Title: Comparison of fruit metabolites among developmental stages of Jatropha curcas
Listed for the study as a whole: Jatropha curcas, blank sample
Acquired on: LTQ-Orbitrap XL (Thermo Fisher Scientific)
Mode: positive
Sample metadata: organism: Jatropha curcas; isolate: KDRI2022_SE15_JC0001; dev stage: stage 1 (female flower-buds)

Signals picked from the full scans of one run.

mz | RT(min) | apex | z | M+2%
505.119 | 14.73 | 9.0e4 | - | -
203.139 | 14.76 | 4.4e5 | 1 | -
177.034 | 14.76 | 3.8e5 | - | -
249.127 | 14.76 | 9.8e4 | - | -
368.145 | 14.76 | 8.5e4 | - | -
364.124 | 14.76 | 8.4e4 | - | -
310.149 | 14.79 | 3.4e5 | 1 | -
318.166 | 14.79 | 1.6e5 | - | -
295.129 | 14.79 | 1.5e5 | - | -
113.060 | 14.79 | 1.2e5 | - | -
131.070 | 14.79 | 1.1e5 | - | -
247.039 | 14.79 | 8.8e4 | - | -
195.123 | 14.82 | 6.6e5 | 1 | -
240.180 | 14.82 | 3.9e5 | 1 | -
159.065 | 14.82 | 3.4e5 | - | -
376.171 | 14.82 | 3.0e5 | 1 | -
323.087 | 14.82 | 2.5e5 | - | -
421.134 | 14.82 | 1.8e5 | - | -
212.149 | 14.82 | 1.4e5 | - | -
217.105 | 14.82 | 1.3e5 | - | -
288.192 | 14.85 | 1.3e5 | - | -
453.139 | 14.85 | 9.5e4 | - | -
348.176 | 14.85 | 8.5e4 | - | -
346.132 | 14.85 | 8.1e4 | - | -
1045.261 | 14.85 | 7.9e4 | 1 | -
243.170 | 14.88 | 5.2e5 | 1 | -
549.192 | 14.88 | 3.3e5 | 1 | -
232.081 | 14.88 | 2.7e5 | 1 | -
208.060 | 14.88 | 2.1e5 | - | -
532.166 | 14.88 | 2.0e5 | 1 | -
283.050 | 14.88 | 9.8e4 | - | -
422.159 | 14.92 | 3.0e5 | 1 | -
189.123 | 14.92 | 2.6e5 | - | -
233.149 | 14.92 | 2.3e5 | - | -
320.176 | 14.92 | 1.5e5 | - | -
281.106 | 14.92 | 1.4e5 | - | -
143.040 | 14.92 | 1.1e5 | - | -
507.183 | 14.92 | 1.0e5 | - | -
404.148 | 14.92 | 9.9e4 | - | -
247.111 | 14.92 | 8.4e4 | - | -
